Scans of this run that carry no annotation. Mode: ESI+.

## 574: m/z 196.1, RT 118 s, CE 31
# medium (5-20%)
58.1, 70.1, 121.1, 138.1, 151.1, 154.2, 169.1, 177.1, 178.1, 181.0
# strong (20-50%)
89.1, 133.2
# very strong (>50%)
164.0, 168.1

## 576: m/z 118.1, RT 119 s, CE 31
# very strong (>50%)
72.1

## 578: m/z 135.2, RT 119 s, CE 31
# weak (<5%)
107.1
# very strong (>50%)
89.2

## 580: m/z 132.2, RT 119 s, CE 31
# very strong (>50%)
86.1

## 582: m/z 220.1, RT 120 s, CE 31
# weak (<5%)
116.1, 174.2
# strong (20-50%)
90.1, 184.1
# very strong (>50%)
202.1

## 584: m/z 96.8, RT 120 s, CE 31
# strong (20-50%)
55.1, 68.1, 69.2, 96.9
# very strong (>50%)
79.1

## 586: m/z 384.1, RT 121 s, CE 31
# weak (<5%)
253.1
# very strong (>50%)
252.1

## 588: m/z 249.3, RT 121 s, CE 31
# medium (5-20%)
81.1, 95.2, 121.3, 122.2, 138.2, 176.2, 179.1, 193.2, 221.2
# strong (20-50%)
85.1, 113.2, 178.2, 249.2
# very strong (>50%)
137.1

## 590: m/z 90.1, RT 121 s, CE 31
# weak (<5%)
90.1
# medium (5-20%)
73.2
# strong (20-50%)
61.3
# very strong (>50%)
62.1, 72.1

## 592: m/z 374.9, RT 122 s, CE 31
# weak (<5%)
249.1, 278.2, 290.1, 301.2, 303.9, 316.3
# medium (5-20%)
223.1, 314.3, 315.2, 330.2, 356.2
# very strong (>50%)
340.2, 357.2, 358.1

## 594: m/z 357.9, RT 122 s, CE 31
# weak (<5%)
137.1, 154.1, 329.1, 340.1
# very strong (>50%)
196.1

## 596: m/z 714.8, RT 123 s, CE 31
# strong (20-50%)
534.8, 603.5, 612.5, 641.5, 665.6, 670.7
# very strong (>50%)
357.1, 358.1, 630.7, 695.6, 696.6, 697.4, 700.6, 702.8

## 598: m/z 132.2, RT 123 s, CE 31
# very strong (>50%)
86.1

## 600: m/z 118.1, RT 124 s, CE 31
# very strong (>50%)
72.2

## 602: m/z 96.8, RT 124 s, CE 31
# weak (<5%)
97.2
# strong (20-50%)
55.1
# very strong (>50%)
69.1, 79.2

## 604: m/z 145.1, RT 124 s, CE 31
# weak (<5%)
99.2
# medium (5-20%)
86.1, 103.1
# strong (20-50%)
127.2
# very strong (>50%)
85.1

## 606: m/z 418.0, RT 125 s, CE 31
# weak (<5%)
384.3, 401.0, 405.2
# very strong (>50%)
400.1

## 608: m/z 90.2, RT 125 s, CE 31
# weak (<5%)
57.2, 90.2
# medium (5-20%)
60.9, 73.1
# very strong (>50%)
61.9, 72.1

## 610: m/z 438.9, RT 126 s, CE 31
# weak (<5%)
135.1, 153.1, 194.2, 361.0, 369.7, 419.3
# medium (5-20%)
224.2, 355.9
# strong (20-50%)
152.1
# very strong (>50%)
223.1

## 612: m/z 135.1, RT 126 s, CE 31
# very strong (>50%)
89.2

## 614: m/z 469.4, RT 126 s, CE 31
# medium (5-20%)
158.2, 186.0, 256.1, 419.2, 423.4, 424.1, 448.2, 448.9, 450.2, 452.2, 454.0
# strong (20-50%)
451.4
# very strong (>50%)
157.1, 185.0

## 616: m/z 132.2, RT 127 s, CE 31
# very strong (>50%)
86.2

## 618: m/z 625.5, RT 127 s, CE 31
# medium (5-20%)
256.2, 419.2, 504.4, 532.3, 571.9, 572.5, 579.7, 601.7, 609.8, 613.4
# strong (20-50%)
540.3, 607.4
# very strong (>50%)
503.4, 564.0

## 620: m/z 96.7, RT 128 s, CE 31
# weak (<5%)
56.6, 63.9
# medium (5-20%)
58.2, 67.2
# strong (20-50%)
55.2, 79.2
# very strong (>50%)
69.1

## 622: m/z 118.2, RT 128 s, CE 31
# very strong (>50%)
72.2

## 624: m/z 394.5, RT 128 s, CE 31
# weak (<5%)
251.2, 355.4, 359.5
# medium (5-20%)
141.1, 147.2, 187.2, 301.9, 354.8, 358.7, 375.2, 386.4
# strong (20-50%)
259.1
# very strong (>50%)
301.3, 385.4

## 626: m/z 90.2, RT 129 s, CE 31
# weak (<5%)
58.2, 90.0
# medium (5-20%)
73.2
# strong (20-50%)
61.0
# very strong (>50%)
62.0, 72.0

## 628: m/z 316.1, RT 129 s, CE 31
# medium (5-20%)
271.1
# very strong (>50%)
270.1

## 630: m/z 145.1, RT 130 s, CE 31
# weak (<5%)
99.1, 103.2
# medium (5-20%)
86.2
# strong (20-50%)
127.1
# very strong (>50%)
85.1

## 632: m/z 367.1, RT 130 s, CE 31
# weak (<5%)
271.2
# medium (5-20%)
229.1, 331.1
# very strong (>50%)
349.1

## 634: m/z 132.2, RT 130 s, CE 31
# very strong (>50%)
86.2

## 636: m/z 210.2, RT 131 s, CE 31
# strong (20-50%)
191.2, 193.1
# very strong (>50%)
192.1

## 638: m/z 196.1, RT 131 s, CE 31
# weak (<5%)
163.9
# medium (5-20%)
179.1
# strong (20-50%)
137.1
# very strong (>50%)
154.1

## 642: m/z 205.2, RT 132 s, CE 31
# very strong (>50%)
188.1

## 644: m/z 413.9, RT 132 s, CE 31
# weak (<5%)
146.1
# medium (5-20%)
191.2, 192.1, 193.2
# strong (20-50%)
188.1
# very strong (>50%)
205.1, 210.1

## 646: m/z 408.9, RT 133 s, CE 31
# strong (20-50%)
188.1
# very strong (>50%)
205.1

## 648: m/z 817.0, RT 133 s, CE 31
# medium (5-20%)
698.4, 780.6, 794.0
# strong (20-50%)
655.4, 735.6, 738.7, 776.1, 787.1, 787.7, 789.7, 790.5, 797.6, 807.1
# very strong (>50%)
798.5

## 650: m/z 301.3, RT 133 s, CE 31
# medium (5-20%)
101.1, 146.2, 160.1, 202.2, 203.2, 220.2, 230.3, 287.3
# strong (20-50%)
159.1, 245.2
# very strong (>50%)
145.1, 201.1, 244.2, 286.2

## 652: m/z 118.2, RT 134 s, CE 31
# very strong (>50%)
72.2

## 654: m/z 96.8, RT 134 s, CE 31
# weak (<5%)
67.4
# medium (5-20%)
55.2, 97.1
# strong (20-50%)
68.2
# very strong (>50%)
69.1, 79.2

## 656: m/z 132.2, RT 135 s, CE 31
# very strong (>50%)
86.1

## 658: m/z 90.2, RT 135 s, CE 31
# medium (5-20%)
60.8, 73.2
# very strong (>50%)
61.9, 72.1

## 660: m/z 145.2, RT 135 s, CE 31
# weak (<5%)
86.1, 103.2
# strong (20-50%)
127.1
# very strong (>50%)
85.1

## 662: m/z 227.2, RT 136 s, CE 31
# medium (5-20%)
100.2, 210.3
# very strong (>50%)
209.2

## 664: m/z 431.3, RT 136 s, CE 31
# weak (<5%)
404.8
# medium (5-20%)
157.2, 203.0, 317.2, 335.8, 336.4, 344.6, 349.7, 357.6, 358.9, 401.8, 413.3, 414.4
# very strong (>50%)
419.2

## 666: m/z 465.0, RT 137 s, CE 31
# weak (<5%)
161.1, 286.1, 317.3, 396.2, 400.4, 402.1, 447.3
# medium (5-20%)
189.1, 395.4, 409.3, 438.1, 446.4
# strong (20-50%)
452.9
# very strong (>50%)
444.2

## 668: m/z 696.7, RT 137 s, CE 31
# medium (5-20%)
575.4, 603.0
# strong (20-50%)
317.2, 536.0, 544.9, 545.6, 602.3, 622.1, 630.9, 631.6, 640.0, 674.6, 678.6
# very strong (>50%)
687.5

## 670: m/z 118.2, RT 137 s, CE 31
# very strong (>50%)
72.1

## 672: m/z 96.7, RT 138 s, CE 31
# weak (<5%)
67.9
# strong (20-50%)
55.1
# very strong (>50%)
69.1, 79.1

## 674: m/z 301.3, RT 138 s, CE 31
# weak (<5%)
146.2
# medium (5-20%)
101.2, 159.1, 202.2, 203.3, 229.2, 230.2, 242.3, 245.3
# strong (20-50%)
145.1, 160.1, 220.2
# very strong (>50%)
201.2, 244.2

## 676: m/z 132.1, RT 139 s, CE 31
# very strong (>50%)
86.1

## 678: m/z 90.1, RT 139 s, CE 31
# weak (<5%)
90.2
# medium (5-20%)
73.2
# strong (20-50%)
61.2
# very strong (>50%)
62.0, 72.1

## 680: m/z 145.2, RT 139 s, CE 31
# weak (<5%)
99.1, 103.1
# medium (5-20%)
86.2
# strong (20-50%)
127.1
# very strong (>50%)
85.1

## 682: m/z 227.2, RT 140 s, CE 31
# weak (<5%)
117.2, 210.3
# medium (5-20%)
100.1
# very strong (>50%)
209.2

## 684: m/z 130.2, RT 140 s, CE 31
# weak (<5%)
75.2, 102.0, 111.2, 112.1
# medium (5-20%)
57.2, 84.2
# strong (20-50%)
130.2
# very strong (>50%)
74.1

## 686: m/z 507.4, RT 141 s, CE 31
# weak (<5%)
195.1, 207.2, 208.2, 328.2, 394.8, 430.3, 489.7, 494.7
# medium (5-20%)
226.1, 464.8, 485.5, 495.7
# strong (20-50%)
225.1
# very strong (>50%)
484.5

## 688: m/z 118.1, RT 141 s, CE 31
# very strong (>50%)
72.1

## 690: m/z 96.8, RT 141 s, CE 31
# medium (5-20%)
67.2, 80.1
# strong (20-50%)
55.3, 68.6, 78.9
# very strong (>50%)
69.2

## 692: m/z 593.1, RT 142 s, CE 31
# weak (<5%)
500.2, 512.5, 523.5, 546.3, 549.2, 555.2
# medium (5-20%)
215.3, 243.0, 506.2, 506.9, 528.4, 574.5, 575.2
# very strong (>50%)
581.0

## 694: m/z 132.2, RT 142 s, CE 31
# very strong (>50%)
86.1

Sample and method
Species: Rattus norvegicus
Acquired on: Thermo Q Exactive Orbitrap
Method: positive mode, reversed phase C18-PFP
Material: brain tissue
Sample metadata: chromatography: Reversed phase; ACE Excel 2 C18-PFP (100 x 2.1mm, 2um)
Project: Cocaine administration and withdrawal
